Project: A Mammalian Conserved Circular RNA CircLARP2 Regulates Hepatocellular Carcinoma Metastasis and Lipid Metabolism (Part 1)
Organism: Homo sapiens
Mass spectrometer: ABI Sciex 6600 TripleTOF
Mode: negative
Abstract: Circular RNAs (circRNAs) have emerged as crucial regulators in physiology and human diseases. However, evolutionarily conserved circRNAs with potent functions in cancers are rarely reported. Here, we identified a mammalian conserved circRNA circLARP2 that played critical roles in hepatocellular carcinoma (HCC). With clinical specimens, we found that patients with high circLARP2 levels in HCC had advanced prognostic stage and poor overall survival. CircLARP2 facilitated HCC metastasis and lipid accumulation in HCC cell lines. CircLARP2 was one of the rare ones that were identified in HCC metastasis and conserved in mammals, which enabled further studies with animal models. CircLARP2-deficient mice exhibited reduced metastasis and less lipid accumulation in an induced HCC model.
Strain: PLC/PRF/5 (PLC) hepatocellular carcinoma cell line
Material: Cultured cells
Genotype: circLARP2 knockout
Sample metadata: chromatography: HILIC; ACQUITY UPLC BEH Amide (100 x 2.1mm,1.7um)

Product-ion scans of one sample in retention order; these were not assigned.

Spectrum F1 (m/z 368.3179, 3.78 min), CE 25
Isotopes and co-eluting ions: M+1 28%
123.0535  572; 130.0869  5771; 164.9272  8398; 174.9556  3508; 214.8940  1683; 232.9155  1787; 368.3180  10000

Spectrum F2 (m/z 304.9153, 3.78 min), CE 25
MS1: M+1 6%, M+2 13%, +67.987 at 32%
146.9609  1510; 174.9560  10000; 304.9153  389

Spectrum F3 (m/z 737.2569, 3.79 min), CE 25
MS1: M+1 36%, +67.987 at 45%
112.9848  2413; 210.8126  1248; 465.3079  10000; 533.2960  4487; 553.4751  1215

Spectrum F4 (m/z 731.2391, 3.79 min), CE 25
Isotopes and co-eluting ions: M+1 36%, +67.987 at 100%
112.9849  1732; 125.0207  728; 174.9567  3901; 183.0485  720; 214.9815  1748; 465.3111  1263; 529.9609  859; 595.2647  10000

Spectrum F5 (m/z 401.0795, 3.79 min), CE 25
112.9849  10000; 130.8746  999; 170.9757  1125; 180.9727  2493; 215.2714  1832; 248.9044  1599; 264.8753  1372; 264.9374  1881; 313.1001  3333; 331.1108  8511; 357.0897  5132; 383.2682  1045

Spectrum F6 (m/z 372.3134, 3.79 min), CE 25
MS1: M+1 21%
146.9608  533; 170.0980  406; 174.9561  10000; 235.9260  385; 304.9153  4561

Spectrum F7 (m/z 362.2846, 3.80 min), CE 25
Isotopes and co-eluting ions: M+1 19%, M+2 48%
158.9780  10000; 164.9270  3989; 174.9562  2710; 196.2509  1284; 214.1611  1194; 226.9663  3398; 294.8877  2196

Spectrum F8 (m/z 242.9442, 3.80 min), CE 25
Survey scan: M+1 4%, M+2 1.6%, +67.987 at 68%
146.9608  2632; 174.9559  10000

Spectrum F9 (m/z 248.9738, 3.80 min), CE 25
112.9849  9971; 180.9117  1246; 180.9226  1122; 180.9720  289; 248.9740  10000

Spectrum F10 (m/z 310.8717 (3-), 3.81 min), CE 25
146.9609  444; 174.9559  10000; 242.9444  870; 282.8809  254; 310.8763  229

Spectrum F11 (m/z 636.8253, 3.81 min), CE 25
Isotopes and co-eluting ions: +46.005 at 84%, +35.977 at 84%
185.9750  4751; 301.9064  10000; 304.9150  5096; 419.4450  5888; 474.3158  6229; 500.1791  6313; 525.2944  5574

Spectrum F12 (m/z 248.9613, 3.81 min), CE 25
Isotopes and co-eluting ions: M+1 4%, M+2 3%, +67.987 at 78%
112.9850  10000; 180.9120  1532; 180.9233  895; 180.9726  309

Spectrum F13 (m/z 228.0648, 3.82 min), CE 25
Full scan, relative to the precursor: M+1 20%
78.9584  3093; 92.9272  615; 98.0239  603; 107.0393  467; 116.9206  558; 124.8916  510; 125.8986  582; 131.9842  2188; 143.9099  639; 159.9792  5264; 160.9761  1420; 168.0427  10000; 217.7570  624

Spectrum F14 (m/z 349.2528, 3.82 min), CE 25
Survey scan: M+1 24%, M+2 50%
96.0790  3030; 174.9547  3586; 212.9326  8159; 215.1364  3516; 218.9830  5347; 302.9358  10000; 320.9469  7051

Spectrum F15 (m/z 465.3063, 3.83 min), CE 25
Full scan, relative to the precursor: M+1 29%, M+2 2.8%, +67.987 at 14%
96.9593  972; 465.3062  10000

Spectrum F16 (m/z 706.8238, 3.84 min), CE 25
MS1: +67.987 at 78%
101.9999  1686; 102.9555  1826; 112.9848  2207; 137.1485  1688; 304.9162  10000; 366.9022  2344; 434.8748  6621; 702.4117  1991

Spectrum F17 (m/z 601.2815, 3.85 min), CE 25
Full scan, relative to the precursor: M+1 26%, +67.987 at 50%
110.1264  526; 112.9856  571; 174.9557  768; 214.1310  1388; 465.3066  10000; 533.2958  1967; 554.7250  587

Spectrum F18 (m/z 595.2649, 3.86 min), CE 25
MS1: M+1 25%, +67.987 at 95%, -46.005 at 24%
96.9593  612; 112.9844  558; 174.9562  520; 180.9126  871; 331.6697  550; 346.9507  540; 465.3066  5151; 595.2656  10000

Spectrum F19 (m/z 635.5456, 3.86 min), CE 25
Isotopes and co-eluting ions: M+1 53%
94.0206  257; 112.9851  273; 239.2374  1429; 635.5468  10000

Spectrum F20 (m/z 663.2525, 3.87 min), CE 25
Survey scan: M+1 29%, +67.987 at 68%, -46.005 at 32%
112.9848  1522; 174.9562  3618; 211.9882  848; 235.2359  928; 304.9141  1061; 407.9069  891; 465.3065  1810; 595.2647  10000

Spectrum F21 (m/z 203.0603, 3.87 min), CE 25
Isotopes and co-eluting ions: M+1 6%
114.9381  714; 118.9657  894; 146.9613  218; 156.9991  488; 158.9976  487; 161.0129  10000; 201.0448  236; 203.0603  2189

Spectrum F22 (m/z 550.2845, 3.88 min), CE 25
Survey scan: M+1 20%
107.0249  612; 109.0975  634; 112.9854  786; 214.2524  1433; 214.2741  1326; 278.9157  10000; 327.9473  666; 346.9054  1946; 414.8923  1121; 465.3047  6377; 550.2823  5146

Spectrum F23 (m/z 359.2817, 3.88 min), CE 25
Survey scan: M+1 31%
127.9431  4509; 154.8984  6396; 164.9272  10000; 174.9570  5049; 180.8153  4080; 234.8298  4114; 290.9392  5483

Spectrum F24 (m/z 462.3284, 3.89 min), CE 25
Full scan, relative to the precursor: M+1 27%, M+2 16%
146.9382  390; 174.9557  1130; 190.9285  482; 232.0697  275; 242.9436  464; 258.9290  430; 265.1748  281; 419.8187  375; 462.3282  10000

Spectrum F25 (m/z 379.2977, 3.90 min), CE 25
146.9608  435; 174.9559  10000; 242.9440  1488; 310.8757  259; 335.3082  667; 379.2982  440

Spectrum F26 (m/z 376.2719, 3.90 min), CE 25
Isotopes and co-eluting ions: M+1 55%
92.9690  4453; 102.9561  6396; 104.9530  6074; 174.9559  10000; 227.7511  4756; 238.1001  5083; 240.9307  6675; 245.0226  4814

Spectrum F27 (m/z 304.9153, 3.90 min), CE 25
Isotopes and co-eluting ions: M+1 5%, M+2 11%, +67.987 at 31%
146.9607  1636; 174.9559  10000; 304.9148  382

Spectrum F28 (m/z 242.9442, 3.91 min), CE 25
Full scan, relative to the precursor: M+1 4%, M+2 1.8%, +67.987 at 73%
146.9609  2607; 174.9560  10000

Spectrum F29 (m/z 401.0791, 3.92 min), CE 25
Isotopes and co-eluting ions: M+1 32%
112.9850  10000; 170.1063  1300; 174.9553  1499; 180.9733  2366; 248.9061  3577; 264.9387  2722; 307.0222  1242; 313.1009  3838; 315.9435  1235; 331.1110  4768; 357.0887  5532

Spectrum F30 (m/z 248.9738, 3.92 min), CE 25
112.9849  10000; 180.9119  1382; 180.9231  1078; 180.9724  266; 248.9740  8257
